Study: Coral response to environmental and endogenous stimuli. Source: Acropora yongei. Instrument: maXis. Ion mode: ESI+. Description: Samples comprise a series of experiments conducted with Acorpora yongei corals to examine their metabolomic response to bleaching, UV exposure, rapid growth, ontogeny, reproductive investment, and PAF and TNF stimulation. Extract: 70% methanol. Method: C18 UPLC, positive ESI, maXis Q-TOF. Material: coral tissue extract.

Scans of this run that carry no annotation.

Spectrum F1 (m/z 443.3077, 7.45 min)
ProductMz	I(rel)
184.074	100.00
206.094	92.29
185.079	81.20
95.090	70.10
303.092	60.70
267.097	59.83
197.095	57.28
147.119	56.41
243.136	56.41
127.075	55.55
159.080	55.55
244.140	55.55
149.131	52.99
293.110	52.99
375.205	52.99
120.089	52.12
188.113	51.30
341.305	51.30
177.157	50.43
175.142	49.57
211.060	49.57
347.206	49.57
441.309	49.57
152.108	48.74
243.180	47.88
258.036	47.88
427.313	47.88
185.128	47.01

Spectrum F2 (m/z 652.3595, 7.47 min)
ProductMz	I(rel)
467.372	100.00
184.073	90.43
468.374	40.23
201.112	10.53
469.370	8.15
341.309	7.31
536.380	6.39
650.424	5.90
267.273	5.69
650.495	5.62
597.349	5.34
421.265	5.13
141.161	4.85
158.965	4.78
444.259	4.78
416.213	4.71
273.130	4.64
155.045	4.57
157.086	4.50
382.915	4.50
185.077	4.43
396.207	4.35
230.093	4.28
95.084	4.14
183.178	4.14
467.999	4.14
468.442	4.14
522.107	4.07

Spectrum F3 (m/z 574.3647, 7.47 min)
ProductMz	I(rel)
515.310	100.00
104.107	42.07
516.314	41.77
369.325	38.99
489.294	29.52
490.300	24.51
146.979	22.56
471.284	22.29
207.995	20.62
226.953	17.82
138.020	17.55
120.970	16.99
109.106	16.71
147.081	16.43
487.336	16.15
558.367	16.15
279.230	15.60
571.112	15.60
243.025	15.32
518.312	15.32
440.270	15.04
407.361	14.76
427.770	14.76
444.259	14.76
472.287	14.49
409.174	14.21
201.107	13.93
406.329	13.93

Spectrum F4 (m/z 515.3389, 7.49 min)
ProductMz	I(rel)
513.312	100.00
165.029	70.51
211.150	68.44
292.892	65.24
97.105	64.20
455.317	64.20
444.293	61.05
454.314	61.05
481.271	58.94
135.000	55.79
246.915	55.79
283.011	49.48
338.037	49.48
416.148	49.48
513.348	49.48
207.095	48.42
345.210	48.42
511.336	48.42
209.145	47.37
318.241	47.37
184.079	46.31
287.161	46.31
353.004	46.31
345.158	45.27
464.364	45.27
471.343	44.21
488.335	44.21
165.075	42.10

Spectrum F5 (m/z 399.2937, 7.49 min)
ProductMz	I(rel)
184.074	100.00
125.009	70.63
179.099	66.96
177.030	62.38
97.102	58.71
255.049	53.22
197.083	51.36
285.064	48.64
299.231	48.64
321.126	46.78
187.993	45.87
223.920	45.87
289.093	45.87
103.062	44.97
116.056	44.97
350.142	44.97
211.031	43.11
217.205	43.11
341.243	42.20
114.029	41.29
189.122	41.29
243.991	41.29
129.884	40.35
249.094	40.35
276.901	40.35
393.187	40.35
397.310	39.44
213.165	38.53

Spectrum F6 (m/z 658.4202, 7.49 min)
ProductMz	I(rel)
184.070	100.00
599.369	72.51
600.375	42.38
146.985	30.10
475.379	28.47
158.968	25.88
598.366	24.60
656.412	24.27
546.240	23.62
171.123	22.01
598.349	21.03
175.121	20.72
224.084	20.72
435.897	20.72
476.399	19.74
656.449	19.42
223.096	19.09
249.085	18.77
303.196	18.77
435.764	18.77
539.396	18.44
597.342	18.44
199.095	17.80
601.358	17.80
375.190	17.15
502.268	17.15
653.330	17.15
317.042	16.83

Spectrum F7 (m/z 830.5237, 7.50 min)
ProductMz	I(rel)
184.073	100.00
401.223	17.57
185.071	13.43
828.521	11.57
815.535	10.00
507.375	9.86
357.261	9.28
182.898	9.14
399.212	9.00
814.558	9.00
828.411	8.86
338.975	8.72
491.396	8.72
786.377	8.72
364.159	8.43
603.301	8.43
336.207	8.29
792.248	8.29
405.119	8.14
288.921	8.00
389.243	8.00
447.301	8.00
476.863	8.00
717.434	8.00
478.115	7.86
617.406	7.86
771.420	7.86
596.452	7.71

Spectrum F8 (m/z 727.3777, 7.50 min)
ProductMz	I(rel)
467.370	100.00
184.076	55.96
468.377	52.10
355.326	39.89
341.304	37.67
695.446	21.06
709.402	19.95
541.384	19.67
501.234	18.84
243.938	18.55
529.317	18.01
469.380	17.72
522.840	17.72
127.077	17.18
370.716	16.89
429.249	16.89
708.332	16.63
444.746	16.06
348.082	15.78
185.082	15.52
504.318	15.52
428.186	15.23
452.297	15.23
598.364	15.23
724.536	15.23
104.107	14.95
430.813	14.95
696.874	14.95

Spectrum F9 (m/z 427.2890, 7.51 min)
ProductMz	I(rel)
184.074	100.00
159.120	36.63
199.140	35.69
95.106	32.86
295.176	31.92
151.072	30.98
327.114	30.98
425.305	30.98
201.164	30.51
197.078	29.58
215.188	29.58
227.142	29.58
265.196	29.11
288.050	29.11
95.089	28.64
259.247	28.64
123.086	28.17
193.992	28.17
117.069	27.71
309.221	27.71
383.275	27.71
193.156	27.22
310.065	26.76
169.097	26.29
227.013	26.29
276.124	26.29
313.097	26.29
398.851	26.29

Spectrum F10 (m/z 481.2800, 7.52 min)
ProductMz	I(rel)
355.223	100.00
356.223	41.89
270.011	35.18
278.075	34.64
438.307	34.64
463.316	33.51
124.998	32.95
206.000	32.39
247.030	31.85
109.067	31.29
195.175	30.72
271.133	30.72
295.227	30.72
369.197	30.72
184.079	30.16
142.164	29.60
347.188	29.60
98.980	29.04
374.224	28.49
377.229	28.49
439.349	28.49
478.260	28.49
386.054	27.93
447.218	27.93
462.232	27.93
469.384	27.93
105.068	27.37
176.991	27.37

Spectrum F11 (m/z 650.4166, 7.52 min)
ProductMz	I(rel)
184.073	100.00
467.376	24.35
214.146	18.40
310.931	14.50
531.362	13.57
95.087	13.20
468.377	12.27
478.312	12.27
376.916	11.71
283.019	11.52
185.080	11.34
369.171	11.34
380.215	10.97
383.283	10.78
226.945	10.60
244.975	10.41
268.274	10.41
200.088	9.85
100.119	9.67
322.205	9.67
419.314	9.67
431.029	9.67
504.314	9.67
648.463	9.67
383.182	9.48
104.105	9.30
442.756	9.30
341.064	9.11

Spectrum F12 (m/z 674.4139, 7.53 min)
ProductMz	I(rel)
184.073	100.00
493.389	27.69
550.473	10.86
341.305	10.73
226.950	10.06
461.279	9.80
137.133	9.67
378.250	9.14
124.081	8.74
270.989	8.61
234.045	8.48
590.258	8.48
435.786	8.21
509.352	8.21
552.492	8.21
440.238	7.95
560.252	7.95
671.492	7.95
587.346	7.81
446.882	7.55
600.319	7.55
348.280	7.42
475.208	7.42
477.229	7.42
154.123	7.29
218.998	7.29
261.102	7.29
173.000	7.02

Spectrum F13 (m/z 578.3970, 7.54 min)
ProductMz	I(rel)
184.076	100.00
489.300	22.49
116.106	21.59
311.277	21.59
201.040	20.12
140.069	19.82
461.282	19.82
109.102	18.64
121.104	18.04
159.059	18.04
471.275	18.04
104.108	17.75
260.084	17.46
175.019	17.16
199.098	17.16
131.050	16.86
142.062	16.86
241.035	16.86
461.762	16.56
193.093	16.27
105.111	15.98
192.038	15.98
461.176	15.69
115.036	15.38
208.002	15.38
440.310	15.38
450.300	14.79
279.075	14.50

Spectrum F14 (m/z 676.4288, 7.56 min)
ProductMz	I(rel)
184.073	100.00
493.386	17.36
507.332	12.51
616.368	8.37
674.468	7.87
219.095	7.37
227.126	6.96
676.437	6.86
320.140	6.66
381.276	6.66
510.383	6.56
303.127	6.36
253.970	6.26
491.379	6.26
298.914	6.05
328.101	6.05
185.104	5.95
98.984	5.85
156.073	5.75
168.067	5.75
257.056	5.75
658.316	5.65
270.982	5.55
313.265	5.55
361.256	5.55
380.218	5.55
458.772	5.55
505.906	5.55

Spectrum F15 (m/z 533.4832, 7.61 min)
ProductMz	I(rel)
278.245	100.00
279.248	22.78
530.321	11.82
277.050	10.66
297.693	9.92
268.087	9.49
263.974	9.34
531.396	9.05
119.082	8.76
465.273	8.61
474.302	8.61
184.071	8.32
275.119	8.32
473.286	8.32
397.281	8.03
181.075	7.89
219.168	7.89
262.923	7.89
272.074	7.89
379.217	7.74
378.222	7.59
146.985	7.45
289.076	7.30
473.313	7.30
195.002	6.86
319.285	6.71
183.038	6.57
194.938	6.57

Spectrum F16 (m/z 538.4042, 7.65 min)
ProductMz	I(rel)
104.108	100.00
184.072	54.98
105.114	22.38
133.084	19.41
171.086	18.05
493.445	16.98
281.076	16.44
343.242	16.17
371.218	15.91
434.224	15.91
295.042	15.64
124.996	15.37
535.327	15.10
186.083	14.82
307.177	14.82
417.265	14.28
183.060	14.01
185.071	14.01
481.288	14.01
339.272	13.75
303.248	13.48
169.062	13.21
123.080	12.94
206.051	12.94
283.082	12.94
286.982	12.94
324.893	12.94
355.311	12.94

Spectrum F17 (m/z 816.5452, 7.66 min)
ProductMz	I(rel)
184.074	100.00
185.079	15.03
798.567	14.09
814.552	9.63
281.099	7.16
482.105	7.16
528.845	7.16
331.009	7.04
813.567	7.04
336.250	6.57
354.269	6.57
465.272	6.57
104.103	6.46
377.270	6.46
604.328	6.46
284.121	6.22
379.233	6.22
603.286	6.22
797.576	6.22
813.509	6.22
297.299	6.10
374.130	6.10
309.192	5.98
356.174	5.98
497.352	5.98
610.385	5.98
626.235	5.98
727.335	5.98

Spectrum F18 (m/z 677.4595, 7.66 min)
ProductMz	I(rel)
184.073	100.00
325.230	15.06
176.086	13.61
257.110	12.89
658.412	12.52
381.146	11.98
552.813	11.61
283.695	11.43
323.162	11.43
551.812	11.43
211.072	11.25
453.332	11.25
464.356	11.07
123.080	10.89
392.749	10.89
294.946	10.53
350.268	10.53
405.119	10.53
185.080	10.35
355.322	10.16
370.348	10.16
423.304	10.16
493.396	10.16
134.093	9.62
437.215	9.62
424.283	9.44
200.951	9.25
269.144	9.25

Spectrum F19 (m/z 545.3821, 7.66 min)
ProductMz	I(rel)
349.167	100.00
165.054	85.88
423.083	85.88
386.773	84.62
365.691	82.02
187.078	79.46
112.990	78.19
253.250	74.33
339.048	74.33
239.165	73.07
234.154	71.77
413.149	71.77
211.917	69.20
187.143	66.64
252.165	66.64
478.311	65.38
505.292	65.38
324.898	64.08
372.162	64.08
272.938	61.51
465.231	61.51
147.099	60.25
274.100	60.25
406.847	60.25
520.285	60.25
195.093	58.95
277.100	57.69
417.143	57.69

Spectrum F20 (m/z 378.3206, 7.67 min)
ProductMz	I(rel)
157.101	100.00
159.118	34.03
171.115	28.00
109.098	19.91
145.104	17.36
211.151	16.66
119.088	15.28
135.081	14.82
125.011	13.43
158.109	13.43
243.031	13.20
165.008	12.96
227.177	12.50
173.099	12.27
185.131	12.27
175.951	12.04
95.084	11.80
315.071	11.80
104.111	11.57
142.078	11.34
367.035	11.34
157.014	11.11
110.104	10.65
111.117	10.65
177.979	10.65
178.125	10.65
184.073	10.65
307.040	10.65

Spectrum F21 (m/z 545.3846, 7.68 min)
ProductMz	I(rel)
188.099	100.00
349.732	91.86
483.285	87.23
478.293	84.89
302.219	76.74
353.306	73.22
172.113	68.60
241.111	68.60
366.798	68.60
461.259	68.60
280.925	65.11
440.328	65.11
543.337	65.11
140.040	62.80
383.227	61.63
139.074	60.46
166.055	60.46
299.227	60.46
513.308	60.46
543.387	59.28
411.048	56.97
449.352	56.97
117.090	55.80
211.095	55.80
275.122	55.80
503.285	55.80
311.263	54.66
487.279	54.66

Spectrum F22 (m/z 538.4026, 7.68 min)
ProductMz	I(rel)
104.106	100.00
184.074	51.37
339.286	20.81
499.283	17.83
125.022	17.03
210.962	16.21
502.294	15.67
505.318	15.41
515.985	15.41
257.243	15.14
285.235	15.14
518.316	14.87
104.123	14.60
265.250	14.60
219.204	14.32
111.001	14.05
206.051	14.05
226.087	14.05
295.072	14.05
195.937	13.78
461.336	13.78
173.133	13.51
520.325	13.51
497.343	12.98
185.077	12.71
288.903	12.71
239.131	12.43
291.049	12.43

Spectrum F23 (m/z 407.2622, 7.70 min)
ProductMz	I(rel)
295.153	100.00
184.070	74.28
296.154	57.34
176.113	52.93
217.114	52.93
235.144	52.19
349.163	50.00
105.073	48.54
139.009	47.04
281.173	46.31
213.036	45.58
181.081	43.39
149.020	42.66
147.084	41.16
147.118	39.70
222.136	39.70
365.138	39.70
154.943	38.97
291.178	38.97
98.977	38.24
107.086	36.75
145.097	36.01
251.142	36.01
157.102	35.28
169.045	35.28
239.140	33.82
321.180	33.82
144.097	33.09

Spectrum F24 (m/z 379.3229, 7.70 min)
ProductMz	I(rel)
157.100	100.00
159.117	61.57
137.138	30.91
97.103	27.95
158.104	27.69
344.131	19.36
149.019	18.54
198.141	18.27
145.109	17.20
173.135	17.20
273.089	17.20
96.088	16.93
110.108	16.93
157.141	16.93
100.989	16.39
139.053	16.39
149.130	16.13
287.083	16.13
187.115	15.59
330.205	15.05
173.102	14.78
142.076	14.25
211.145	14.25
309.132	14.25
313.032	14.25
186.058	13.71
193.197	13.71
200.146	13.71

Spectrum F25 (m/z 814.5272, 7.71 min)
ProductMz	I(rel)
184.074	100.00
185.076	46.07
483.310	19.45
812.531	19.45
353.264	19.21
407.265	19.21
399.241	16.66
407.292	15.73
796.543	15.28
303.168	14.36
413.343	14.36
799.580	14.36
251.029	13.66
590.333	13.43
258.084	13.20
429.269	13.20
124.999	12.96
399.180	12.96
381.309	12.73
163.104	12.50
426.310	12.27
338.139	12.04
160.101	11.80
349.155	11.57
468.374	11.57
505.390	11.57
278.898	11.34
591.277	11.34

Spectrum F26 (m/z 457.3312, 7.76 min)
ProductMz	I(rel)
329.137	100.00
107.054	94.83
109.104	90.95
396.308	90.95
348.150	88.30
259.225	79.25
136.122	77.96
143.082	77.96
313.203	75.37
319.244	75.37
343.129	75.37
303.200	72.72
419.302	72.72
235.063	71.43
455.299	71.43
179.103	70.14
184.075	67.55
224.150	67.55
445.276	67.55
149.134	66.26
341.299	66.26
417.255	66.26
175.077	64.97
205.082	64.97
300.169	63.64
202.126	62.35
107.968	61.05
310.136	61.05

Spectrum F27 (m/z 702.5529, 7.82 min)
ProductMz	I(rel)
304.261	100.00
305.266	16.74
184.072	13.38
226.952	7.66
700.437	5.60
621.112	4.82
138.088	4.31
421.312	4.31
179.110	4.25
688.484	4.18

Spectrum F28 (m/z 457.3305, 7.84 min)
ProductMz	I(rel)
455.302	100.00
373.135	76.06
154.051	72.82
104.107	70.65
209.146	68.47
366.289	68.47
194.170	67.36
135.118	66.30
175.080	61.94
215.096	61.94
222.134	59.77
241.078	57.59
411.264	57.59
163.013	55.42
259.173	52.18
397.334	51.06
258.904	50.00
125.131	48.91
187.105	48.91
229.096	48.91
321.199	48.91
220.205	47.82
341.163	47.82
229.193	46.74
260.938	46.74
154.989	45.65
187.048	45.65
365.159	44.56

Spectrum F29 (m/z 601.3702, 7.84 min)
ProductMz	I(rel)
262.925	100.00
248.121	82.47
107.085	77.32
207.170	63.90
252.036	63.90
279.162	63.90
504.337	62.89
512.274	60.79
444.290	59.79
563.148	57.74
580.402	57.74
180.065	54.63
217.038	53.58
476.673	53.58
513.360	53.58
287.128	52.58
288.901	52.58
346.147	51.53
513.265	51.53
304.258	50.50
320.233	50.50
443.292	50.50
194.933	48.45
385.148	48.45
451.344	48.45
506.377	48.45
225.089	46.37
319.183	46.37

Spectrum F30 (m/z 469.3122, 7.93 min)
ProductMz	I(rel)
467.300	100.00
205.012	32.21
137.052	30.76
428.788	30.76
183.065	30.28
428.308	30.28
105.074	29.80
92.054	28.84
344.087	28.84
411.323	28.84
381.111	28.36
464.326	28.36
120.970	27.40
452.327	27.40
106.063	26.92
256.147	26.44
151.040	25.96
184.072	25.96
207.072	25.96
423.222	25.96
345.229	25.48
140.989	25.00
183.030	25.00
331.230	25.00
344.227	24.52
234.967	24.04
405.111	24.04
166.066	23.56

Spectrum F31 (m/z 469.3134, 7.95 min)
ProductMz	I(rel)
451.317	100.00
452.322	38.51
467.306	30.42
200.073	25.68
295.147	22.98
95.084	22.64
105.070	21.63
467.810	21.63
213.075	20.61
201.164	20.27
270.913	19.93
173.123	18.92
331.215	18.92
209.076	18.59
269.219	18.25
192.959	17.23
345.240	16.89
195.033	15.89
233.086	15.89
300.175	15.55
245.015	15.21
453.325	15.21
342.310	14.87
401.059	14.87
134.998	14.53
233.044	14.19
349.290	14.19
146.980	13.85

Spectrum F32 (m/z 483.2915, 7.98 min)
ProductMz	I(rel)
357.241	100.00
217.119	24.13
322.307	22.54
287.025	21.59
223.961	19.68
127.077	18.41
422.811	18.09
175.105	17.78
145.099	17.15
195.024	16.51
359.135	16.51
127.037	15.88
262.908	15.56
439.326	14.92
443.318	14.92
465.225	14.92
184.068	14.61
289.204	14.61
358.241	14.61
456.365	14.61
481.271	14.61
275.243	14.28
460.016	14.28
111.043	13.97
220.070	13.97
404.785	13.97
388.853	13.65
481.387	13.34

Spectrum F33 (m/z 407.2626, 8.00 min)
ProductMz	I(rel)
295.156	100.00
175.108	65.38
296.154	61.56
399.100	61.56
195.080	57.71
142.080	55.78
177.017	55.78
287.110	55.78
333.235	55.78
253.089	52.89
107.967	51.93
168.077	50.00
399.231	50.00
107.088	49.04
389.317	49.04
105.108	47.11
205.126	45.22
253.136	45.22
192.953	44.25
209.079	44.25
184.072	43.29
217.041	43.29
148.082	42.33
191.141	41.36
181.075	40.40
359.264	40.40
109.104	38.47
334.330	38.47

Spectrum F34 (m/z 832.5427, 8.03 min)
ProductMz	I(rel)
184.072	100.00
158.965	28.30
815.571	27.81
830.545	24.46
829.530	17.98
651.471	17.03
345.218	16.55
193.161	16.31
784.376	16.31
277.170	15.59
506.452	15.34
829.588	15.34
285.111	15.11
589.448	15.11
347.143	14.87
804.383	14.62
813.559	14.62
539.293	14.39
774.508	14.39
98.987	14.15
141.058	14.15
814.559	14.15
423.169	13.67
185.078	13.43
785.264	13.43
817.355	13.43
740.810	13.18
186.081	12.95

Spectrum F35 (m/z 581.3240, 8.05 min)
ProductMz	I(rel)
483.365	100.00
199.098	57.28
125.060	36.40
484.367	32.76
155.010	29.37
226.948	29.37
143.067	22.33
581.322	21.61
184.079	21.12
97.062	17.96
126.061	17.71
173.083	16.99
251.089	16.99
206.091	16.02
164.117	15.77
311.257	15.05
114.090	14.81
279.061	14.56
422.272	14.56
341.301	14.32
342.314	14.32
435.282	14.32
215.095	13.83
111.123	13.59
173.020	13.59
109.105	13.35
281.103	13.35
268.277	13.11

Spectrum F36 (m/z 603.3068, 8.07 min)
ProductMz	I(rel)
505.346	100.00
506.350	62.74
483.366	28.10
523.372	21.07
319.054	20.00
443.245	17.14
507.349	16.91
143.070	11.43
337.057	10.71
461.270	10.47
123.116	10.00
484.375	9.64
507.392	9.64
187.072	7.86
331.200	7.74
505.427	7.74
503.283	7.62
504.352	7.50
196.053	7.38
254.156	7.26
524.363	7.26
338.060	7.03
341.294	6.90
508.369	6.90
125.011	6.79
201.036	6.79
333.155	6.67
228.027	6.55

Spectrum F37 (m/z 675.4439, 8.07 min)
ProductMz	I(rel)
184.072	100.00
336.927	38.63
421.266	34.16
200.949	32.19
435.160	30.70
573.411	30.70
137.100	30.21
474.067	30.21
121.101	29.71
415.729	29.71
352.282	29.21
120.080	28.72
237.141	28.72
550.474	28.72
673.364	28.72
205.097	28.22
327.167	28.22
320.249	26.73
187.110	26.25
262.224	26.25
265.006	26.25
264.929	25.26
474.288	25.26
519.358	25.26
559.265	25.26
221.078	24.76
558.343	24.76
226.949	24.26

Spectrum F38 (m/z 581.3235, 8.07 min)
ProductMz	I(rel)
483.369	100.00
199.095	80.22
484.365	44.46
143.067	42.68
125.060	39.72
184.073	26.29
279.058	18.18
267.268	17.40
109.101	16.80
525.216	16.00
137.063	15.61
111.118	14.62
341.303	14.43
95.084	13.64
459.295	13.64
485.367	13.24
161.021	13.05
193.020	12.65
197.080	12.65
255.987	12.26
123.117	12.05
249.077	12.05
112.972	11.66
165.090	11.27
445.765	11.27
175.113	11.07
222.086	11.07
155.008	10.87

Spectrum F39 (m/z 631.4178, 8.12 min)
ProductMz	I(rel)
226.948	100.00
339.285	81.52
178.974	73.79
142.087	70.85
349.073	66.96
244.955	65.04
197.119	62.14
573.316	62.14
254.137	61.16
355.655	60.18
205.126	59.20
531.359	59.20
105.069	57.28
422.746	57.28
511.434	57.28
357.267	55.31
180.136	54.37
266.158	54.37
315.915	54.37
151.078	53.39
214.162	53.39
629.360	52.41
179.027	51.43
514.395	51.43
184.077	50.49
271.161	50.49
285.100	50.49
157.048	49.51

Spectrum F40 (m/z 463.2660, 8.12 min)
ProductMz	I(rel)
355.223	100.00
131.052	23.86
438.213	19.35
451.261	19.35
184.073	19.02
249.074	18.38
373.171	18.38
217.122	17.73
373.022	17.73
395.213	17.42
191.037	17.10
282.000	17.10
375.327	16.44
341.304	16.12
389.026	15.81
378.202	15.48
461.365	15.48
98.108	15.16
394.216	15.16
146.108	14.83
397.277	14.83
196.076	13.87
204.098	13.87
356.218	13.87
403.317	13.87
349.188	13.54
361.232	13.23
399.350	13.23

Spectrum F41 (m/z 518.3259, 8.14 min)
ProductMz	I(rel)
516.305	100.00
334.883	89.99
133.083	87.52
451.481	86.23
155.109	82.52
203.028	82.52
346.194	82.52
222.145	77.51
508.118	74.99
237.101	72.51
165.064	69.98
198.118	69.98
209.084	69.98
435.261	67.51
235.092	66.27
361.243	66.27
238.101	64.98
515.333	64.98
393.739	63.74
176.988	62.51
221.105	61.27
203.147	59.98
409.234	59.98
413.222	59.98
433.357	59.98
457.336	58.74
479.308	58.74
343.179	57.50

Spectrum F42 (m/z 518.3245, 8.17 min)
ProductMz	I(rel)
515.390	100.00
206.111	75.99
516.340	61.26
475.359	55.80
479.322	55.80
485.297	55.80
246.950	49.60
497.326	49.60
244.946	45.73
217.078	44.97
454.341	43.40
367.108	41.87
301.176	41.10
483.356	41.10
273.945	40.30
376.313	40.30
439.290	40.30
443.304	39.53
341.207	38.77
405.267	38.00
472.307	38.00
283.264	37.20
505.199	37.20
509.287	36.43
133.088	35.67
377.267	35.67
458.304	35.67
453.320	34.90

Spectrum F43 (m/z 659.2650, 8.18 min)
ProductMz	I(rel)
505.340	100.00
535.504	94.20
158.965	83.34
563.374	71.70
397.211	65.01
516.464	57.49
534.491	54.99
302.185	52.53
237.050	51.70
255.180	49.16
294.936	49.16
301.138	48.33
149.094	46.68
333.098	46.68
184.071	44.18
429.262	43.34
104.109	42.51
107.968	42.51
217.106	42.51
642.350	42.51
155.105	40.84
265.961	40.84
373.069	40.84
535.540	40.84
372.973	40.00
517.481	39.16
559.333	39.16
559.370	39.16

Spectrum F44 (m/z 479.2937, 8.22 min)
ProductMz	I(rel)
461.298	100.00
441.338	91.32
266.873	55.57
246.187	53.99
477.334	51.60
343.229	49.21
462.313	47.64
192.128	46.82
309.199	46.82
406.289	44.47
476.315	42.08
311.243	41.29
405.271	41.29
430.306	41.29
463.310	41.29
363.259	40.47
420.294	40.47
306.131	39.69
365.253	39.69
283.262	38.90
409.320	37.33
419.294	37.33
150.068	35.72
230.928	35.72
347.173	35.72
477.245	35.72
435.328	34.94
158.963	33.33

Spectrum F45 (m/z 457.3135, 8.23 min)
ProductMz	I(rel)
455.333	100.00
440.323	29.15
153.054	16.55
278.147	16.30
217.158	15.32
140.987	15.06
347.191	14.57
208.096	13.34
307.201	13.09
177.089	12.84
93.071	12.59
403.198	12.35
349.137	12.10
403.134	12.10
121.101	11.61
209.093	11.61
233.232	11.36
137.094	11.12
166.066	11.12
415.134	11.12
439.316	10.87
207.098	10.62
396.247	10.62
427.132	10.62
301.127	10.37
155.062	10.12
184.073	9.88
274.156	9.88

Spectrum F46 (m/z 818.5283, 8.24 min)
ProductMz	I(rel)
184.074	100.00
617.474	22.78
815.438	14.60
816.584	14.28
185.074	10.25
580.405	9.73
635.492	8.39
636.490	7.76
277.179	6.73
384.186	6.32
800.583	5.90
802.482	5.90
364.199	5.80
285.242	5.69
310.250	5.69
736.395	5.69
787.555	5.69
161.095	5.59
437.196	5.59
556.426	5.49
657.506	5.49
686.500	5.49
200.958	5.38
222.074	5.38
644.893	5.28
270.160	5.18
559.421	5.18
603.481	5.18

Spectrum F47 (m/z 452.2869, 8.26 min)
ProductMz	I(rel)
158.968	100.00
399.717	100.00
449.293	100.00
404.154	90.30
409.279	84.74
351.148	80.59
179.099	79.19
410.234	76.41
243.133	75.00
179.171	73.63
450.287	73.63
450.328	73.63
266.048	72.22
345.188	72.22
383.278	72.22
293.144	70.85
418.302	68.08
210.148	66.67
295.197	66.67
345.239	66.67
215.092	63.89
281.223	63.89
309.171	63.89
367.210	63.89
437.194	63.89
111.045	62.52
123.113	62.52
133.087	62.52

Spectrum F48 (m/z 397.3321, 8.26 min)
ProductMz	I(rel)
159.116	100.00
107.085	50.98
213.165	50.98
173.130	45.02
95.085	43.77
131.086	42.53
161.130	39.79
331.214	37.57
149.130	33.33
174.135	30.10
121.099	29.59
201.159	28.86
163.150	28.10
163.071	27.37
197.128	25.88
160.114	25.12
217.193	24.88
135.116	24.62
379.337	24.38
171.123	24.13
133.100	23.39
157.107	23.39
185.130	23.13
332.223	22.63
189.162	22.14
145.101	21.89
255.206	21.40
117.073	20.90

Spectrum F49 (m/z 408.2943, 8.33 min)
ProductMz	I(rel)
250.175	100.00
178.120	58.20
94.030	37.50
206.152	36.52
108.043	31.91
251.184	31.57
249.168	27.95
107.086	25.98
221.176	24.34
134.102	21.72
201.133	21.39
152.103	20.40
180.073	20.40
192.135	20.40
226.165	20.40
370.203	20.40
159.116	19.41
151.095	18.75
292.123	18.42
136.073	17.76
183.114	17.76
258.190	17.76
220.175	16.77
359.238	16.77
109.104	16.44
252.184	16.44
206.111	15.78
164.120	15.47

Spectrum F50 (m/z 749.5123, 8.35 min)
ProductMz	I(rel)
463.295	100.00
464.275	72.81
453.307	68.91
272.265	66.98
343.230	66.98
234.050	66.01
362.933	59.21
569.413	59.21
747.497	59.21
208.133	58.25
226.947	58.25
262.932	58.25
270.020	56.32
470.272	56.32
640.329	56.32
184.074	55.31
362.263	55.31
643.349	55.31
602.402	54.34
465.324	53.38
479.203	53.38
367.307	52.41
464.339	52.41
475.283	52.41
339.305	51.45
540.493	49.52
721.936	49.52
181.170	48.51

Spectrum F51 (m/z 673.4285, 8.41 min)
ProductMz	I(rel)
550.487	100.00
200.950	88.65
613.344	79.54
457.997	74.98
111.081	72.74
245.146	71.58
220.943	69.34
194.935	68.18
416.689	67.06
258.167	65.91
465.257	65.91
443.229	64.79
309.182	62.51
362.171	62.51
452.811	61.39
576.405	61.39
163.109	60.23
192.995	60.23
231.058	60.23
519.505	60.23
243.053	59.11
266.051	59.11
575.413	59.11
390.257	57.95
243.947	56.83
670.970	56.83
147.070	55.68
168.041	55.68
